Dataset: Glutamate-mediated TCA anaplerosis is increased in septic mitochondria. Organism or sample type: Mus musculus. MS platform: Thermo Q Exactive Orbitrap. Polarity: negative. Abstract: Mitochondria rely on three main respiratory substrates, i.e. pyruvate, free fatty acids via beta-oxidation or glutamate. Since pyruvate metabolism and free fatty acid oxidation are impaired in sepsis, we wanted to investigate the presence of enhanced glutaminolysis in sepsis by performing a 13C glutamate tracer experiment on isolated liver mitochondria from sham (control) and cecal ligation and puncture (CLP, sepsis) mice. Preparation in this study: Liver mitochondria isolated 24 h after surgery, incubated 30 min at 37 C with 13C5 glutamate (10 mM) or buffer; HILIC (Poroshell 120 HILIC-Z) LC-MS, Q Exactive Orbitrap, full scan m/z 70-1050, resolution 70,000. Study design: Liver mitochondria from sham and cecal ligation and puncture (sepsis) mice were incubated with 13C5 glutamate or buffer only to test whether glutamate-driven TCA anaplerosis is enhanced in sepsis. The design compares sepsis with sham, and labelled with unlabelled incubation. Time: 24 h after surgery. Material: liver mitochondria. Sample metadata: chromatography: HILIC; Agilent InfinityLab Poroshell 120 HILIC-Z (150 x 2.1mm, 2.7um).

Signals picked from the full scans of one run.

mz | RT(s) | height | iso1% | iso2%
295.113 | 1082 | 3.0e5 | - | -
94.030 | 1084 | 9.6e5 | - | -
147.020 | 1084 | 4.3e5 | - | -
134.047 | 1085 | 7.2e5 | - | -
115.921 | 1085 | 4.6e5 | - | -
286.239 | 1086 | 2.4e6 | 19 | 1
426.023 | 1086 | 5.1e5 | 13 | -
334.178 | 1086 | 2.6e5 | - | -
159.106 | 1089 | 7.5e5 | - | -
319.213 | 1090 | 7.1e5 | - | -
119.035 | 1090 | 2.2e5 | - | -
88.049 | 1091 | 6.8e5 | - | -
116.929 | 1094 | 3.7e5 | - | -
145.087 | 1095 | 3.4e6 | - | -
134.047 | 1095 | 9.1e5 | - | -
119.035 | 1095 | 2.6e5 | - | -
103.040 | 1098 | 3.4e6 | - | -
160.106 | 1101 | 4.5e6 | - | -
103.040 | 1102 | 3.6e6 | - | -
119.035 | 1110 | 2.2e5 | - | -
295.113 | 1113 | 2.5e5 | 18 | -
316.167 | 1115 | 2.2e5 | 21 | -
73.030 | 1118 | 5.3e5 | - | -
227.091 | 1118 | 9.1e5 | 10 | -
119.035 | 1118 | 2.2e5 | - | -
103.040 | 1120 | 4.1e6 | - | -
214.182 | 1122 | 1.8e6 | - | -
263.141 | 1122 | 5.7e5 | 17 | -
103.040 | 1123 | 4.0e6 | - | -
165.020 | 1126 | 1.4e6 | 10 | -
121.030 | 1126 | 1.3e6 | - | -
319.098 | 1126 | 2.2e5 | 14 | -
505.990 | 1127 | 1.4e6 | 11 | 3
527.972 | 1128 | 5.4e5 | 9 | -
549.954 | 1128 | 2.1e5 | - | -
127.015 | 1129 | 1.1e6 | - | -
119.035 | 1129 | 2.4e5 | - | -
103.040 | 1134 | 4.6e6 | - | -
119.035 | 1135 | 2.6e5 | - | -
160.107 | 1137 | 1.2e6 | - | -
103.040 | 1138 | 4.4e6 | - | -
110.976 | 1138 | 1.5e6 | - | -
119.035 | 1142 | 2.5e5 | - | -
150.002 | 1146 | 5.5e5 | - | -
174.114 | 1146 | 5.1e5 | - | -
359.160 | 1150 | 4.3e5 | 19 | -
316.167 | 1151 | 2.2e5 | 22 | -
230.530 | 1155 | 3.1e5 | 21 | -
462.068 | 1156 | 5.4e5 | 18 | -
484.050 | 1156 | 2.1e5 | 15 | -
175.098 | 1157 | 2.4e6 | - | -
129.056 | 1157 | 6.4e5 | 8 | -
175.098 | 1159 | 2.8e6 | 8 | -
131.072 | 1159 | 2.6e5 | - | -
119.035 | 1159 | 2.5e5 | - | -
210.151 | 1159 | 2.1e5 | 18 | -
113.022 | 1159 | 5.8e5 | - | -
99.007 | 1159 | 2.3e5 | - | -
342.241 | 1159 | 2.2e5 | 20 | -
567.661 | 1160 | 2.4e5 | - | -
103.040 | 1161 | 5.0e6 | - | -
277.156 | 1162 | 3.9e6 | 15 | 1
359.160 | 1162 | 2.9e5 | 26 | -
345.277 | 1162 | 2.8e5 | 21 | -
415.319 | 1163 | 3.7e5 | 27 | -
241.193 | 1163 | 3.9e5 | 14 | -
227.177 | 1163 | 3.7e5 | - | -
181.010 | 1163 | 3.6e5 | - | -
285.256 | 1163 | 2.8e5 | - | -
246.982 | 1163 | 2.6e5 | - | -
283.240 | 1163 | 2.0e5 | - | -
223.021 | 1164 | 3.0e6 | - | -
263.013 | 1164 | 5.6e5 | - | -
357.313 | 1164 | 2.0e5 | 19 | -
427.020 | 1164 | 2.1e5 | - | -
345.016 | 1165 | 6.4e5 | - | -
305.024 | 1166 | 2.2e6 | 9 | -
469.031 | 1166 | 2.6e5 | 16 | -
291.008 | 1166 | 2.3e5 | - | -
127.002 | 1166 | 1.5e6 | - | -
387.027 | 1166 | 1.1e6 | 14 | -
169.049 | 1166 | 5.3e5 | - | -
159.067 | 1166 | 3.0e5 | - | -
283.029 | 1167 | 2.9e6 | 5 | 14
202.027 | 1167 | 1.5e6 | - | -
365.033 | 1167 | 1.4e6 | 11 | 15
187.010 | 1167 | 5.4e5 | 12 | -
284.030 | 1167 | 2.9e5 | - | -
224.024 | 1167 | 2.0e5 | 21 | -
241.070 | 1167 | 2.2e5 | - | -
447.036 | 1168 | 5.7e5 | 17 | -
301.115 | 1169 | 2.8e5 | - | -
269.014 | 1169 | 2.2e5 | - | -
383.118 | 1169 | 3.0e5 | - | -
203.030 | 1169 | 2.8e5 | - | -
300.010 | 1169 | 2.3e5 | - | -
381.010 | 1170 | 1.4e6 | 11 | -
189.009 | 1170 | 1.1e6 | - | -
463.014 | 1170 | 4.5e5 | - | -
311.061 | 1170 | 2.2e5 | - | -
236.993 | 1170 | 2.2e5 | - | -
237.075 | 1170 | 5.9e5 | 11 | -
405.113 | 1170 | 2.9e5 | - | -
359.015 | 1170 | 2.7e5 | - | -
338.999 | 1170 | 2.6e5 | - | -
325.018 | 1170 | 2.1e5 | - | -
111.082 | 1171 | 1.1e6 | - | -
229.057 | 1171 | 3.6e5 | 15 | -
245.035 | 1171 | 3.5e5 | - | -
174.993 | 1171 | 3.5e5 | - | -
156.991 | 1171 | 2.7e5 | - | -
185.031 | 1171 | 2.4e5 | - | -
299.007 | 1172 | 2.6e6 | - | -
202.988 | 1172 | 6.8e5 | - | -
189.980 | 1172 | 3.0e5 | - | -
317.093 | 1172 | 4.8e5 | - | -
209.005 | 1172 | 2.1e5 | - | -
218.007 | 1173 | 8.1e5 | 20 | -
261.030 | 1173 | 3.5e5 | - | -
155.072 | 1173 | 4.2e5 | 11 | -
399.096 | 1173 | 2.8e5 | - | -
127.015 | 1174 | 1.6e6 | - | -
116.929 | 1174 | 6.5e5 | - | -
126.905 | 1174 | 5.0e5 | - | -
220.997 | 1174 | 2.7e5 | - | -
185.044 | 1176 | 1.3e6 | - | -
103.040 | 1177 | 4.7e6 | - | -
241.106 | 1179 | 4.4e6 | - | -
267.047 | 1180 | 2.4e5 | - | -
93.035 | 1184 | 7.4e5 | - | -
170.083 | 1185 | 1.4e6 | 9 | -
137.025 | 1186 | 1.0e6 | 7 | -
240.125 | 1186 | 2.9e5 | 15 | -
171.067 | 1188 | 6.3e5 | 11 | -
127.077 | 1188 | 4.6e5 | - | -
626.242 | 1189 | 5.2e5 | 31 | 9
648.224 | 1189 | 2.3e5 | 31 | -
670.206 | 1189 | 2.0e5 | 27 | -
323.110 | 1190 | 8.0e5 | - | -
171.028 | 1190 | 1.9e5 | - | -
119.035 | 1193 | 2.1e5 | - | -
537.107 | 1196 | 2.6e5 | 18 | -
215.185 | 1199 | 5.0e5 | - | -
357.313 | 1199 | 2.1e5 | - | -
282.949 | 1207 | 2.3e5 | - | -
311.141 | 1208 | 8.5e5 | 21 | -
296.185 | 1209 | 4.3e5 | - | -
103.040 | 1211 | 4.8e6 | - | -
241.074 | 1213 | 1.1e6 | - | -
169.087 | 1214 | 4.5e5 | 10 | -
96.960 | 1215 | 2.0e6 | - | -
94.030 | 1215 | 1.0e6 | - | -
214.182 | 1216 | 3.6e6 | - | -
200.946 | 1216 | 3.8e5 | - | -
242.077 | 1217 | 2.9e5 | - | -
183.103 | 1218 | 4.5e5 | - | -
323.077 | 1218 | 2.2e5 | - | -
144.103 | 1219 | 8.4e5 | - | -
321.229 | 1219 | 3.6e5 | 22 | -
119.035 | 1219 | 2.2e5 | - | -
241.074 | 1219 | 2.3e6 | - | -
99.926 | 1219 | 2.1e5 | - | -
561.306 | 1220 | 2.5e5 | 35 | -
172.098 | 1221 | 6.9e5 | - | -
130.944 | 1222 | 2.1e5 | - | -
115.921 | 1223 | 1.1e6 | - | -
203.129 | 1223 | 1.1e6 | - | -
119.035 | 1223 | 2.2e5 | - | -
228.197 | 1223 | 3.0e5 | - | -
221.140 | 1225 | 6.2e5 | - | -
145.087 | 1225 | 3.0e6 | - | -
244.156 | 1228 | 3.3e6 | 14 | -
197.096 | 1228 | 2.3e5 | - | -
100.934 | 1228 | 2.2e5 | - | -
119.035 | 1228 | 1.9e5 | - | -
326.159 | 1229 | 2.5e5 | - | -
103.040 | 1235 | 4.9e6 | - | -
198.114 | 1239 | 1.8e6 | 12 | -
163.040 | 1239 | 2.3e5 | - | -
622.992 | 1240 | 2.8e5 | 23 | -
579.028 | 1242 | 1.8e6 | 15 | 5
601.010 | 1242 | 5.2e5 | 17 | -
300.002 | 1242 | 2.8e5 | 22 | -
187.098 | 1243 | 3.0e6 | - | -
300.219 | 1243 | 3.8e5 | 18 | -
686.142 | 1245 | 5.0e6 | 23 | 4
708.123 | 1245 | 1.4e6 | 26 | 4
76.241 | 1245 | 1.9e5 | - | -
187.098 | 1246 | 4.3e6 | 10 | 1
125.097 | 1247 | 7.0e5 | 10 | -
209.080 | 1248 | 1.7e6 | 9 | -
291.083 | 1248 | 3.7e5 | 12 | -
151.077 | 1248 | 3.0e5 | - | -
110.976 | 1253 | 2.3e6 | - | -
214.182 | 1254 | 3.4e6 | - | -
141.092 | 1254 | 1.9e6 | - | -
411.397 | 1256 | 4.2e5 | 27 | -
253.106 | 1259 | 2.7e6 | - | -
285.133 | 1259 | 8.0e5 | 15 | -
193.085 | 1259 | 7.0e5 | 11 | -
348.523 | 1260 | 2.2e5 | - | -
135.045 | 1260 | 3.0e6 | - | -
209.068 | 1260 | 2.4e5 | - | -
113.097 | 1261 | 2.6e5 | - | -
335.110 | 1262 | 5.5e5 | 15 | -
254.110 | 1262 | 3.0e5 | - | -
183.103 | 1262 | 3.0e5 | - | -
186.114 | 1263 | 5.8e5 | 10 | -
217.049 | 1264 | 1.3e6 | 11 | -
256.229 | 1264 | 1.1e6 | 16 | -
643.020 | 1264 | 2.9e5 | 22 | -
621.039 | 1265 | 1.7e6 | 21 | 6
119.035 | 1267 | 2.3e5 | - | -
244.156 | 1267 | 1.0e6 | 13 | -
329.503 | 1267 | 4.4e5 | - | -
319.014 | 1267 | 3.2e5 | 25 | -
660.013 | 1268 | 2.6e6 | 14 | 4
681.995 | 1268 | 1.1e6 | - | -
671.004 | 1268 | 4.0e5 | 23 | -
70.895 | 1268 | 2.8e5 | - | -
318.512 | 1269 | 1.9e6 | 4 | -
533.175 | 1269 | 2.0e5 | 24 | -
280.160 | 1269 | 3.3e5 | - | -
287.243 | 1269 | 2.5e5 | - | -
165.979 | 1270 | 3.6e5 | - | -
75.009 | 1273 | 9.0e5 | - | -
269.089 | 1273 | 3.1e5 | - | -
84.991 | 1273 | 2.1e5 | - | -
119.035 | 1273 | 2.2e5 | - | -
173.119 | 1274 | 2.1e5 | - | -
214.182 | 1275 | 3.2e6 | - | -
173.130 | 1278 | 2.2e5 | - | -
214.182 | 1281 | 2.8e6 | - | -
400.327 | 1281 | 2.8e5 | - | -
168.067 | 1282 | 3.2e5 | - | -
125.061 | 1282 | 2.5e5 | - | -
375.279 | 1282 | 2.2e5 | - | -
621.039 | 1283 | 7.4e5 | 21 | 7
119.035 | 1283 | 2.1e5 | - | -
214.145 | 1283 | 3.2e5 | 12 | -
87.131 | 1284 | 3.4e5 | - | -
806.129 | 1285 | 2.1e6 | 30 | 7
391.572 | 1285 | 5.8e5 | 32 | -
339.302 | 1285 | 9.2e5 | 22 | 3
806.631 | 1285 | 2.4e5 | - | -
103.040 | 1286 | 5.1e6 | - | -
399.324 | 1286 | 1.2e6 | - | -
119.035 | 1286 | 1.9e5 | - | -
357.313 | 1287 | 3.8e5 | - | -
145.087 | 1289 | 2.1e6 | - | -
495.103 | 1289 | 5.1e5 | 38 | -
227.129 | 1290 | 2.3e5 | 17 | -
766.064 | 1290 | 2.8e5 | 23 | -
744.083 | 1291 | 1.2e6 | 24 | 6
197.119 | 1291 | 7.1e5 | 11 | -
139.077 | 1292 | 8.4e5 | 11 | -
303.139 | 1292 | 2.7e5 | 13 | -
499.413 | 1294 | 7.2e5 | 30 | 6
371.539 | 1294 | 6.2e5 | 24 | -
652.047 | 1295 | 3.0e5 | 21 | -
405.113 | 1295 | 2.9e5 | - | -
122.025 | 1298 | 6.2e5 | - | -
728.151 | 1299 | 1.9e6 | 26 | 5
750.133 | 1299 | 3.7e5 | 31 | -
323.109 | 1300 | 1.1e6 | - | -
319.213 | 1301 | 4.4e6 | 18 | -
145.087 | 1302 | 1.1e6 | - | -
523.288 | 1303 | 1.3e6 | 27 | -
423.199 | 1303 | 7.7e5 | - | -
75.009 | 1303 | 4.7e5 | - | -
523.170 | 1303 | 2.2e5 | 30 | -
159.107 | 1304 | 1.0e6 | 17 | -
159.108 | 1304 | 3.7e5 | - | -
705.378 | 1304 | 2.7e5 | 36 | 14
227.091 | 1304 | 4.4e5 | - | -
605.291 | 1304 | 2.6e5 | - | -
505.202 | 1305 | 2.5e5 | - | -
261.135 | 1305 | 2.1e5 | - | -
244.081 | 1305 | 7.1e5 | - | -
285.133 | 1305 | 4.6e5 | - | -
217.062 | 1305 | 3.7e5 | - | -
88.049 | 1308 | 5.5e5 | - | -
321.229 | 1311 | 3.2e5 | - | -
103.040 | 1311 | 2.9e6 | - | -
424.156 | 1311 | 2.5e5 | 20 | -
245.097 | 1312 | 3.2e5 | 10 | -
160.106 | 1313 | 4.3e6 | - | -
103.040 | 1314 | 3.3e6 | - | -
184.098 | 1314 | 5.6e5 | 10 | -
103.040 | 1318 | 3.7e6 | - | -
145.087 | 1318 | 2.3e6 | - | -
186.114 | 1318 | 7.8e5 | 12 | -
256.120 | 1318 | 3.0e5 | - | -
118.030 | 1318 | 2.7e5 | - | -
663.049 | 1318 | 6.3e5 | 23 | 8
115.077 | 1320 | 2.6e5 | - | -
183.005 | 1324 | 2.7e5 | - | -
127.015 | 1324 | 1.2e6 | - | -
94.030 | 1324 | 7.9e5 | - | -
197.119 | 1324 | 4.8e5 | - | -
103.040 | 1327 | 4.5e6 | - | -
139.077 | 1327 | 6.1e5 | 8 | -
99.009 | 1327 | 2.2e5 | - | -
119.035 | 1327 | 1.9e5 | - | -
159.106 | 1327 | 2.9e5 | - | -
201.114 | 1328 | 2.0e5 | - | -
158.119 | 1331 | 7.7e5 | 16 | -
357.313 | 1331 | 2.2e6 | 23 | 3
517.424 | 1331 | 5.1e5 | - | -
151.040 | 1331 | 2.0e5 | - | -
393.290 | 1331 | 1.9e5 | - | -
207.013 | 1332 | 1.1e6 | 14 | 5
214.145 | 1332 | 2.5e5 | 17 | -
210.150 | 1335 | 4.2e6 | - | -
218.140 | 1335 | 8.2e5 | - | -
103.040 | 1342 | 4.2e6 | - | -
144.103 | 1342 | 4.2e5 | - | -
208.135 | 1342 | 3.2e5 | - | -
297.219 | 1342 | 2.1e5 | - | -
227.130 | 1342 | 2.1e5 | - | -
268.229 | 1342 | 1.9e5 | 17 | -
228.161 | 1345 | 7.2e5 | 15 | -
240.161 | 1345 | 2.5e5 | - | -
216.125 | 1347 | 4.6e5 | 10 | -
85.030 | 1347 | 3.4e5 | - | -
242.177 | 1347 | 2.3e5 | 18 | -
225.114 | 1347 | 2.3e5 | - | -
255.086 | 1347 | 1.0e6 | 12 | -
337.089 | 1347 | 2.1e5 | 15 | -
173.082 | 1348 | 3.8e6 | 10 | 1
641.316 | 1349 | 3.2e5 | 29 | -
156.103 | 1350 | 3.3e6 | - | -
103.040 | 1351 | 5.1e6 | 4 | -
170.119 | 1351 | 2.1e5 | - | -
317.155 | 1354 | 4.3e5 | 18 | -
103.040 | 1354 | 4.0e6 | - | -
294.133 | 1354 | 2.8e5 | 15 | -
128.108 | 1355 | 1.1e6 | 9 | -
264.138 | 1355 | 3.2e5 | - | -
274.167 | 1355 | 2.0e5 | - | -
288.182 | 1357 | 3.9e6 | 15 | 1
388.271 | 1357 | 4.8e5 | 23 | -
244.156 | 1357 | 3.8e5 | - | -
667.241 | 1357 | 1.9e5 | 31 | -
198.114 | 1357 | 3.7e5 | 12 | -
300.255 | 1358 | 3.5e6 | - | -
173.119 | 1360 | 2.2e5 | - | -
766.106 | 1361 | 3.6e6 | 24 | 4
788.088 | 1361 | 8.7e5 | 29 | -
810.069 | 1361 | 4.9e5 | 30 | -
383.053 | 1362 | 7.8e5 | - | -
576.342 | 1362 | 2.0e5 | 38 | -
103.040 | 1362 | 4.3e6 | - | -
382.551 | 1362 | 3.6e6 | - | -
393.542 | 1362 | 7.7e5 | - | -
279.082 | 1363 | 2.2e6 | 13 | 4
75.009 | 1364 | 6.9e5 | - | -
143.072 | 1364 | 2.2e5 | - | -
103.040 | 1365 | 4.9e6 | - | -
89.025 | 1365 | 9.3e5 | - | -
535.086 | 1365 | 2.4e5 | 38 | -
300.255 | 1369 | 4.4e6 | - | -
240.125 | 1371 | 8.8e5 | 13 | -
241.106 | 1372 | 3.6e6 | - | -
284.224 | 1373 | 9.8e5 | 15 | -
393.290 | 1373 | 4.1e5 | - | -
201.114 | 1374 | 6.2e5 | 12 | -
103.040 | 1375 | 3.7e6 | - | -
517.424 | 1375 | 7.7e5 | 31 | 5
357.313 | 1376 | 4.8e6 | 21 | -
168.990 | 1376 | 1.1e6 | - | -
242.140 | 1376 | 5.0e5 | - | -
314.235 | 1376 | 4.2e5 | 24 | -
196.062 | 1376 | 2.5e5 | - | -
159.100 | 1378 | 2.7e5 | - | -
241.156 | 1378 | 2.4e5 | 12 | -
212.980 | 1378 | 1.9e6 | - | -
810.117 | 1380 | 1.9e5 | - | -
103.040 | 1381 | 4.3e6 | - | -
808.116 | 1382 | 3.7e6 | 26 | 4
403.557 | 1382 | 3.3e6 | 6 | -
294.983 | 1382 | 2.7e6 | - | -
830.097 | 1382 | 9.8e5 | 32 | 7
414.548 | 1382 | 7.9e5 | 28 | -
852.079 | 1382 | 3.9e5 | 35 | -
168.985 | 1382 | 3.4e5 | - | -
321.044 | 1382 | 2.1e5 | - | -
154.088 | 1382 | 1.4e6 | 9 | -
201.125 | 1383 | 1.2e6 | 12 | -
404.059 | 1383 | 8.1e5 | - | -
290.198 | 1383 | 2.0e5 | - | -
458.990 | 1383 | 2.0e5 | - | -
294.983 | 1383 | 3.2e6 | 8 | -
146.988 | 1383 | 9.3e5 | - | -
376.986 | 1383 | 8.8e5 | 8 | -
395.072 | 1383 | 2.3e5 | - | -
426.967 | 1384 | 4.5e6 | 8 | 1
448.949 | 1384 | 9.5e5 | 10 | -
101.002 | 1384 | 3.3e5 | - | -
556.119 | 1384 | 3.3e5 | 19 | -
